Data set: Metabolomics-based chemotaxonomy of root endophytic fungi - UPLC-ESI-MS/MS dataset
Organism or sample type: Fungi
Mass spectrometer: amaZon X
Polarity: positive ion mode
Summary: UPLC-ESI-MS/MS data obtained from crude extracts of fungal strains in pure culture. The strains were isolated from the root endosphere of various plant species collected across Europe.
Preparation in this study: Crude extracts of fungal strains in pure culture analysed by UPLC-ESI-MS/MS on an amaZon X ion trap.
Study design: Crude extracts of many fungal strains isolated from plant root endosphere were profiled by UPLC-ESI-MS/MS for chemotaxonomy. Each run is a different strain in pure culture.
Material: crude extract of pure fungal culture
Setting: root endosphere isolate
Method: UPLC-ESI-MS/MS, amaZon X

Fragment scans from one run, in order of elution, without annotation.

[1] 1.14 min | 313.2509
109.1082   100
112.8979   27
172.1625   24
252.0243   25
253.9823   41
257.1585   90
284.8928   30
294.1751   26
295.8715   51
297.0461   27

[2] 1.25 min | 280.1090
148.0479   5
153.0529   12
180.0469   100
181.0055   7
182.0437   11
183.0157   4
218.9924   6
262.0644   5

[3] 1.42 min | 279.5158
153.0737   7
180.0327   100
182.0409   12
219.0313   12
245.2705   6

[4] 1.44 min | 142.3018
113.9249   100
114.2722   55
125.1399   49
126.0174   18

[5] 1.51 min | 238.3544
118.0978   40
124.9731   12
164.9276   10
177.0850   14
195.1428   29
195.9907   13
206.0185   100
207.0938   27
219.0105   20
220.1363   15

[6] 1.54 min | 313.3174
226.0015   19
227.9199   74
252.9699   26
257.2513   100
258.2631   34
292.8656   20
293.9221   45
295.0464   31
297.1804   22
301.9596   19

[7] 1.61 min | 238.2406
118.0291   27
155.0881   4
161.0531   5
192.0243   5
201.1217   7
206.0291   100
206.9459   7
213.7590   8
219.1622   22
221.0379   4

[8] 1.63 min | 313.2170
121.1164   66
123.1317   70
215.1783   53
239.1896   76
253.9905   86
270.2735   76
287.0677   67
292.8622   48
294.0831   56
300.8454   100

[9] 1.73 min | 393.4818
249.1470   21
267.1163   20
268.1494   100
269.1644   54
270.0944   15
335.1914   19
376.0531   19
376.4271   27
377.2473   16
387.3658   16

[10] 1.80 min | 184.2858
124.0549   12
128.1037   37
142.0968   100
143.0812   4
144.0159   5
166.0530   7

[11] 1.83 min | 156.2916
124.1152   89
128.0754   100
138.3028   20

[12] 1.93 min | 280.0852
109.0194   5
148.0046   11
153.0263   13
161.0332   4
180.0442   100
181.0968   12
182.0902   8
219.0524   12
236.0103   5
252.1589   8

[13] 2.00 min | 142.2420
114.1159   54
123.7408   100
124.0349   34

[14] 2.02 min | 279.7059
148.0065   7
150.0774   4
153.1007   6
180.0720   100
181.1307   4
182.0087   11
201.0075   7
219.0539   10
220.1035   5

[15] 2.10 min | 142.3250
114.0000   100
115.0512   13
120.1354   6
122.0220   42
124.9911   29

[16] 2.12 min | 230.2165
128.0213   16
155.9318   5
170.1115   100
171.0547   6
198.0915   7
212.0467   16

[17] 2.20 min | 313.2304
111.0547   31
137.0748   25
219.1469   44
239.2288   51
253.8464   80
255.0567   40
257.1917   100
271.1489   26
295.3340   23
296.8280   27

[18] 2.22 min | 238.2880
114.1156   19
133.1102   10
195.1160   12
195.8721   9
205.9993   100
206.1762   49
206.9466   19
218.7592   11
219.0195   19
221.1242   14

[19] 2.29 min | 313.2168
109.0832   71
121.0852   47
195.9593   43
236.8965   39
253.9178   100
254.9289   59
282.1032   56
294.1721   40
295.2102   52
300.8983   39

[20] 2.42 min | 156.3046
124.0317   100
137.1179   22
137.9277   22
138.9598   29

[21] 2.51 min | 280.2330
125.0848   5
147.9843   11
153.0112   6
180.0493   100
181.0408   5
182.0690   10
206.9847   6
219.0434   15
263.2392   11
265.2689   6

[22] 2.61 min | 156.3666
111.0217   67
113.9581   90
124.0840   100
126.8971   73
137.0800   21

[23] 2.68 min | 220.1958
145.1455   7
161.0688   62
172.8970   7
174.8032   10
186.1299   13
200.0840   9
200.9654   19
202.1191   100
204.8346   7
217.8656   10

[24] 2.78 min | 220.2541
121.0841   17
159.0367   27
160.9306   46
161.9588   13
173.0529   26
174.0220   19
200.9922   32
202.0829   100
202.9476   43
206.9908   22

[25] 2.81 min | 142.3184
101.1461   76
125.0515   100

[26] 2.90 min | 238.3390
118.0037   21
133.1190   7
149.0530   4
164.9906   4
206.0705   100
219.0816   25
221.1352   8
236.8346   6

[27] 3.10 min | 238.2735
118.0554   14
137.1469   7
154.0286   12
192.0045   16
195.0236   13
201.1808   12
206.0501   100
207.0689   21
209.0665   17
219.0887   14

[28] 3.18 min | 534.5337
451.9557   5
453.0338   14
453.9983   5
454.9944   11
470.0370   6
471.0137   85
471.9891   23
472.9880   100
514.9140   11
516.9818   5

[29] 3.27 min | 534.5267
452.8956   26
470.1518   55
471.0577   100
471.9877   23
472.9875   81
475.1165   18
487.8666   18
514.9180   49
516.0138   15
517.0073   21

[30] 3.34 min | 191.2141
110.9885   7
113.9905   22
133.0527   12
146.9266   6
147.1179   17
150.8657   9
155.9308   17
163.0340   100
173.0520   8
175.9268   21

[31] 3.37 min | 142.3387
113.1674   6
123.1155   100
124.9577   40
129.9236   22

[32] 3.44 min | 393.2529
216.0661   39
268.1538   7
300.0930   100
301.0813   20
333.1209   8
342.9897   7
361.0519   27
362.1048   5
375.0965   40
376.0798   10

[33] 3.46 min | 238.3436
113.0923   11
118.0590   12
135.1725   22
151.1256   24
177.0147   15
193.0561   11
206.0027   100
219.1167   100
220.0959   16
231.8968   14

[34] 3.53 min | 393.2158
197.0973   9
216.0612   21
268.0883   29
269.1493   13
300.0829   100
301.0840   9
333.0397   11
361.0539   24
375.0726   39
376.1267   15

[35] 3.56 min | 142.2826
114.0209   17
124.0530   66
125.0867   77
131.9280   100

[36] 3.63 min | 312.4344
145.0750   69
146.0410   10
177.0088   100
178.0766   11
188.0215   68
189.0417   5

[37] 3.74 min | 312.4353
145.0272   98
174.9044   12
177.0461   100
187.9917   50
208.9615   11
283.1816   15
284.0535   27
292.8310   15
294.9533   12
298.8472   16

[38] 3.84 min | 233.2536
147.0670   19
148.0850   20
149.1100   13
170.0796   21
171.1610   100
190.0893   21
198.8351   15
209.0244   12
213.0532   54
215.0877   15

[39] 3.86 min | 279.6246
167.0787   9
180.0278   100
181.9871   16
218.9778   10
234.9783   9
247.0530   7
249.0918   8
261.1044   12
262.1202   10
263.1799   11

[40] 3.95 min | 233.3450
157.9840   27
172.0963   35
173.0671   30
175.0818   34
188.0714   32
189.9503   100
199.9386   44
214.0274   37
216.0784   88
217.0281   37

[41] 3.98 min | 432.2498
156.0150   9
184.0929   12
216.1017   35
331.9929   11
386.9568   12
403.0728   25
404.9658   8
413.9870   12
415.2114   100
416.1824   25

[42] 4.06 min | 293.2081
207.0823   14
209.0490   14
233.0727   100
234.0479   18
235.0302   9
257.0283   9
275.0522   73
276.0367   12

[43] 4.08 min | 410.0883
283.1828   15
345.9614   9
349.0054   19
351.9081   7
363.9571   8
374.0042   65
375.0020   26
391.0354   8
391.9662   100
393.0008   29

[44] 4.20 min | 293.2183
161.1292   5
207.0269   8
209.0114   23
215.1602   5
233.0320   100
234.0157   14
235.0470   10
256.9716   9
275.0744   78
276.0817   12

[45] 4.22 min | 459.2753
219.9830   43
359.8909   55
412.1089   58
413.8119   53
416.1182   48
421.9836   80
440.0110   80
441.0497   83
442.0908   67
443.1419   100

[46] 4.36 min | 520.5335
265.0780   6
467.2078   5
501.1325   13
502.1086   24
503.2416   100
504.2237   22
504.8626   6
505.2106   7
510.0152   10
513.2096   12

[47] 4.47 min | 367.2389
321.0297   40
322.0593   9
349.0237   100
350.0239   23

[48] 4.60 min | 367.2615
279.0057   62
280.0290   14
307.0200   7
308.0194   15
321.0610   36
322.0875   7
348.0992   10
349.0283   100
349.9938   28
351.0143   5

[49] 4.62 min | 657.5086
486.0766   4
504.1111   8
621.0936   9
622.1287   5
639.1366   100
640.1024   37
641.1438   5

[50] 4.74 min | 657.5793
504.0539   5
596.1038   5
621.0991   9
622.0883   5
638.1418   6
639.1362   100
640.1147   42
641.0789   12

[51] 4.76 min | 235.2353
121.0953   20
149.0873   38
165.0947   22
175.0246   17
177.1188   82
190.9521   29
199.1061   18
207.2420   14
215.1440   31
217.1429   100

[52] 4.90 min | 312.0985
121.0844   39
136.1627   54
193.0161   71
197.0319   42
266.1144   39
276.1942   53
289.8730   53
293.2104   100
294.2304   69
297.8665   51

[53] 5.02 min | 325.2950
166.2147   19
186.2406   10
272.0533   9
276.0133   14
276.9564   10
282.1576   11
305.9924   27
306.9589   100
307.8727   19
314.9905   15

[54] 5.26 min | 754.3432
717.9449   13
718.9666   10
734.0364   7
735.9953   100
736.9557   48
737.9638   12

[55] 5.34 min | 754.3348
718.0599   14
719.0490   9
734.0543   6
735.0732   4
736.0074   100
736.9332   47
737.9562   13

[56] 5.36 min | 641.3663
486.1622   6
488.1144   14
489.1650   4
622.1513   5
623.1146   100
624.1149   43
625.1254   14

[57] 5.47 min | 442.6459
202.9598   9
204.9836   7
285.0481   18
287.0531   15
335.0933   5
405.2523   11
423.1792   18
424.2703   8
425.2108   100
426.2028   21

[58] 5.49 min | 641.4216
462.1116   4
489.1498   5
579.1910   4
622.2018   10
622.5894   5
623.1198   100
624.1147   29
625.0865   11

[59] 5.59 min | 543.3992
239.0584   13
293.1134   22
353.1459   30
355.1809   11
383.1874   35
455.1061   10
473.1599   100
474.2005   17
525.1971   16
526.2399   11

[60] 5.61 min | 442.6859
205.0432   19
285.0684   24
287.1365   27
351.2237   17
411.1966   24
423.2779   76
424.2181   36
425.2637   100
425.9842   27
426.2284   26

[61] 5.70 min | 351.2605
305.0552   35
306.1019   8
333.0314   100
334.0059   20

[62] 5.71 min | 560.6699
366.2795   4
380.3250   6
398.3066   100
399.3004   44
400.2581   5

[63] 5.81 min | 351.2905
305.0615   39
306.0916   6
333.0497   100
334.0433   23

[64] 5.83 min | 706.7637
398.2820   41
399.3513   35
445.1157   6
538.9280   7
560.3798   67
561.3398   100
562.4069   14
563.5860   5
653.1155   5
687.1202   8

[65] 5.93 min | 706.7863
356.9997   52
373.0475   62
398.2703   54
399.3297   40
560.3320   100
561.3287   92
569.9583   47
687.0299   50
689.1111   33
690.0743   28

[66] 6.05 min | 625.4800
364.0815   5
444.0675   4
460.2088   8
462.1605   10
488.1406   100
489.0927   33
490.1884   8

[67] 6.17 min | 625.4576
444.1122   10
445.1536   6
460.0811   10
462.1448   11
488.1253   100
489.1338   33
490.1654   7
589.0577   6
606.1298   9
607.0670   16

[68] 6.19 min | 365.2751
305.0309   18
306.0338   6
333.0354   100
334.0114   24

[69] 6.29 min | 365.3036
305.0494   17
333.0159   100
334.0230   25
347.1430   5

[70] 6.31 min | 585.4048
353.1636   20
525.2529   100
526.2214   31
527.1962   7

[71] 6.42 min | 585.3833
353.1724   24
354.1616   6
524.1716   12
525.2526   100
526.2458   39
527.2709   6
540.0211   6
566.1055   7
567.1226   7
568.1416   7

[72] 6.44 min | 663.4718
287.0388   100
315.0285   87
315.9586   21
331.0133   76
332.0215   26
551.2637   16
607.3004   29
628.9827   19
645.0183   16
646.9943   36

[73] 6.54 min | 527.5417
273.1136   9
337.1831   8
353.1432   7
355.1606   59
367.1640   25
439.2015   15
457.2050   90
458.2112   15
509.2436   100
510.2682   26

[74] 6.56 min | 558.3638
254.9446   17
290.0449   25
305.0587   75
308.0560   100
309.0214   29
326.0616   95
394.0981   76
395.0622   14
462.1266   47
490.0711   36

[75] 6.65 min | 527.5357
353.1596   28
355.1642   43
367.1641   21
439.2340   18
457.2142   84
458.2214   17
459.2404   14
507.9844   13
509.2495   100
510.3521   25

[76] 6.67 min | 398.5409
133.0798   37
147.1465   34
157.1076   83
159.1482   40
197.1003   32
253.1873   63
327.2385   100
380.2683   46
383.2648   100
396.2518   31

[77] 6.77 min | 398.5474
142.1201   40
157.0365   40
253.1474   43
327.2565   53
328.3005   45
340.0503   53
353.1239   60
380.2575   55
381.1897   100
382.2525   54

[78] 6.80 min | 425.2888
273.0630   48
281.1219   22
387.1700   15
388.2215   13
389.2661   42
405.2614   73
406.2280   33
407.2165   100
408.2188   29
423.1669   19

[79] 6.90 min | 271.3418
125.0532   10
159.0463   8
223.1768   10
235.2226   8
238.9615   100
239.9892   21
252.1725   19
253.0566   12
254.1490   12
268.9362   10

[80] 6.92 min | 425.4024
205.0439   12
283.1932   13
311.2068   32
389.2248   19
391.2036   20
395.2722   9
406.2084   26
407.2560   100
408.2858   28
409.2477   69

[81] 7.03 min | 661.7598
353.1661   7
525.2471   100
526.2390   26
527.1993   8
644.9789   22

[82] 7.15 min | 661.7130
343.1850   10
525.2681   44
526.2734   18
559.0411   9
586.0625   14
587.0084   100
588.0269   36
635.0328   9
645.0027   42
646.0555   8

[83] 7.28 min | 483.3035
316.9987   59
318.0084   39
423.2275   28
437.0675   27
438.0571   33
463.2782   31
464.2106   39
465.0901   100
466.1734   52
467.0655   43

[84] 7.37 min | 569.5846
353.1880   14
509.2591   100
510.2402   26
511.2943   5

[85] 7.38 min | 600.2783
270.9792   8
305.0788   7
352.0877   26
353.0623   17
368.0465   100
369.0843   13
436.1394   71
437.0998   18
532.0059   14
583.1920   10

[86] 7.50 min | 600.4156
368.0725   55
385.1559   31
436.1422   43
463.2454   100
464.2421   25
532.1005   18
581.0299   21
582.1514   24
583.1373   18
584.1467   21

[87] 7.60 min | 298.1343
161.1444   7
203.1065   9
232.2125   9
238.2116   18
260.1212   15
262.2368   6
278.2026   100
279.1414   21
280.1069   45
281.0522   9

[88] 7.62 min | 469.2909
297.1082   28
298.1425   5
315.1453   9
327.1396   17
328.1950   5
415.2791   6
433.2785   23
434.1907   6
451.2473   100
452.2609   29

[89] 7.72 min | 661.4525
353.2017   15
509.2888   26
523.2782   17
525.2641   100
526.2549   23
599.0056   38
600.0004   19
642.9790   77
643.9763   33
644.9914   18

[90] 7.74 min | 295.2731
123.1224   9
135.1511   6
161.0783   13
165.0497   8
177.1721   13
241.1340   5
259.1379   9
276.2318   8
277.1735   100
278.1511   10

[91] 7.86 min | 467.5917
301.0156   89
302.0437   38
407.0639   23
421.1233   46
422.0544   50
423.0680   28
431.2717   22
439.0566   76
449.1925   100
450.1855   37

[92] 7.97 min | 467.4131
301.0394   100
302.0270   42
407.0606   14
421.0603   41
422.0575   35
426.1920   20
439.0865   41
449.0457   59
450.0889   30
451.2641   16

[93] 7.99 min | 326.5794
158.1087   12
174.9257   18
241.2798   100
242.2893   9
250.9225   14
284.1948   8
300.1784   8
307.1011   15
309.1067   10
310.3222   8

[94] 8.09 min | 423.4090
208.9782   18
295.1523   29
351.1048   19
353.1377   19
369.0885   25
376.1965   19
404.2437   40
405.2440   100
406.1752   36
407.2322   70

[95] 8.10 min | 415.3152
119.1393   100
120.0978   7
127.0484   10
133.0721   19
247.0492   6
259.0209   7
277.0238   12
279.1385   6
295.0205   38
397.1764   20

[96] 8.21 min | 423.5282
271.9771   12
283.2547   10
287.0914   11
305.1638   17
377.2007   16
387.2870   24
404.1497   40
405.2498   100
406.2496   83
407.2374   28

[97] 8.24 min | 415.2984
119.1377   90
286.1672   22
298.2074   20
356.1731   19
369.0921   17
375.2468   19
395.3044   19
396.1703   100
397.1996   92
399.1198   20

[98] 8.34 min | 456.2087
172.1440   5
216.0427   6
241.2094   7
419.2332   7
420.2252   18
421.2816   12
436.2333   20
437.3140   35
438.2079   100
439.2006   36

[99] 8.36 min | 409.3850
267.1359   24
279.1401   25
283.1464   17
330.3036   18
372.2023   14
374.2119   16
390.2883   100
391.2460   70
392.1118   45
393.2066   25

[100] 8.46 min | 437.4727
199.0365   5
267.0442   6
275.1028   8
287.1740   28
294.1163   5
303.0892   100
304.0602   21
377.1339   8
404.0842   5
420.1389   9

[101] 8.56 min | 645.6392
353.1668   11
509.2590   100
510.2642   31
511.2724   6

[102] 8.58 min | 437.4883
300.1143   7
303.0921   100
304.0414   8
377.0937   9
402.1492   16
403.1175   7
418.1526   19
419.1600   10
420.1139   39
421.2031   12

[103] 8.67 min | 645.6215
353.1765   11
508.3030   4
509.2905   100
510.2627   31
511.2634   6

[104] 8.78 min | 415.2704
119.1171   100
120.1134   8
127.0948   7
133.1278   16
247.0533   6
277.1393   31
278.1539   7
279.0829   6
295.0434   30
397.1743   26

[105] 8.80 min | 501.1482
318.0616   21
346.0594   32
347.0733   39
367.1671   56
373.2355   29
375.1985   100
376.1665   32
389.0983   19
482.2215   22
483.2379   32

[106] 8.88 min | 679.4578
366.1040   23
367.1058   100
368.1137   19
369.0651   41
524.1252   46
525.1409   37
555.1821   19
567.1987   19
642.2272   26
660.2997   29

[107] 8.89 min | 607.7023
241.1859   24
277.2206   100
278.2174   13
279.2578   11
295.2125   46
312.9940   10
453.2588   12
571.3518   18
589.2715   48
590.3053   18

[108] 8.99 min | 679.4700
349.1111   27
367.1228   100
369.0807   31
524.1804   32
525.1311   25
621.3672   60
642.1863   35
660.2158   53
661.1412   46
662.2026   33

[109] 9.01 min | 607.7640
241.1382   15
287.1662   51
428.0749   17
444.2968   100
445.3506   46
570.2747   20
588.2509   57
589.2202   51
590.2425   57
591.1702   43

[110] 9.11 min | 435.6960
198.0524   10
211.0793   13
212.0808   13
225.0440   10
229.0276   8
230.0707   19
243.1272   18
417.2717   100
418.2703   32
419.2634   8

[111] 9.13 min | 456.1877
402.1628   8
418.2206   10
420.2090   32
421.2155   13
422.1766   8
436.2771   58
437.2501   30
438.1960   100
439.2171   23
440.2080   8

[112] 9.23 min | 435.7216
212.1477   8
225.0862   9
229.0234   8
243.0758   7
303.0288   18
349.2494   6
416.1675   9
417.2941   100
418.2306   45
419.2426   19

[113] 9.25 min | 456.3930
241.1720   22
243.2127   11
376.1906   10
392.1895   10
402.1980   29
403.2148   10
420.1951   100
421.1978   26
438.1933   100
439.2038   30

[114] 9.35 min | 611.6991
183.1368   21
243.2241   12
251.2303   13
261.2176   27
279.2374   100
280.2544   16
297.2195   41
575.3911   14
593.3932   72
594.4133   36

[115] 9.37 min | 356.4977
140.1335   51
142.1739   48
183.1526   67
184.1453   44
261.1748   58
278.2172   34
279.2420   77
296.2684   100
297.2771   29
338.2141   41

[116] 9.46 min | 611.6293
279.2113   40
303.1877   18
444.1123   20
536.0509   18
569.0482   28
592.2079   72
593.2997   100
594.1037   45
594.3495   35
595.1885   56

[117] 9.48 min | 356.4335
140.1476   47
183.1524   100
184.0911   51
233.2117   69
261.1967   71
279.2738   63
282.2986   63
296.1790   91
338.2738   52
340.1765   61

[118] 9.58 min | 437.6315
211.0284   6
212.0507   8
229.0578   10
230.0754   12
243.1333   7
419.2925   100
420.3259   25
421.2489   10
